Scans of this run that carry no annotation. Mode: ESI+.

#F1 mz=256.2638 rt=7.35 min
99.080/846 123.113/3235 139.983/3083 154.931/1094 187.172/2837 190.028/2040 213.923/1841 251.910/2339 256.262/9999

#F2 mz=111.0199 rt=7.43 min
81.965/1241 83.048/3796 87.004/4379 88.021/5473 89.001/3430 92.964/4306 93.070/3723 95.986/4379 96.010/9486 99.013/9999
100.031/4233 106.015/4013 109.018/4013

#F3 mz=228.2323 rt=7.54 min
80.947/1794 116.950/2023 128.149/2671 135.973/2900 167.021/1755 177.016/1069 187.036/1565 195.977/1297 228.235/9999

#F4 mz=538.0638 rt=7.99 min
89.089/3208 133.134/9999 177.173/2832 233.214/3642 414.905/3930 417.383/9159 417.888/6010 512.982/2976 514.482/2832 515.477/3093
525.470/3872 529.554/4074 536.090/2920 538.062/8842

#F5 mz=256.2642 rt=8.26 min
98.101/1213 112.123/879 145.097/698 173.987/460 192.875/516 196.141/641 197.077/544 214.030/851 216.931/349 222.838/544
233.896/698 238.826/698 251.898/725 256.265/9999

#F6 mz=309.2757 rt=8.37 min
90.972/1042 162.907/1106 180.175/1021 218.864/1426 240.895/872 256.866/1085 287.905/1213 290.830/1340 291.903/787 302.724/1042
305.842/596 307.154/851 309.279/9999

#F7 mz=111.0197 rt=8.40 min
92.947/5589 97.008/6911 100.011/2500 109.018/9999

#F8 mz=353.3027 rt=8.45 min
77.002/3606 99.061/8608 125.087/5410 127.094/5576 131.087/4099 206.921/4753 224.959/3852 257.230/3442 309.762/5082 313.292/3442
331.298/7460 332.309/3606 351.050/4672 353.298/9999

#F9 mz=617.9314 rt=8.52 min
144.076/5333 177.115/4501 195.115/4666 232.133/5501 263.191/5000 284.036/4666 302.800/4666 342.192/4666 385.244/4666 438.268/5418
472.269/5085 483.280/5418 483.779/5250 617.934/9999

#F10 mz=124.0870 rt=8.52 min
123.056/890 123.089/1359 124.035/2178 124.088/9999 124.165/281

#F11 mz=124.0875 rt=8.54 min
111.965/1703 124.087/9999

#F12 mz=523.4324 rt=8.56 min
144.081/491 196.127/456 227.201/588 276.914/544 279.823/833 299.055/456 311.163/518 381.313/438 381.348/430 430.240/579
438.926/605 506.350/447 514.371/509 523.433/9999

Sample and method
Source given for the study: Homo sapiens
Instrument: maXis
Preparation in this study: Products extracted in 50:50 ethanol/water, dried, resuspended with internal standards (fluconazole, amitriptyline); UPLC C18 column, maXis Q-TOF, positive ESI, data-dependent MS/MS, m/z 80-2000.
Sample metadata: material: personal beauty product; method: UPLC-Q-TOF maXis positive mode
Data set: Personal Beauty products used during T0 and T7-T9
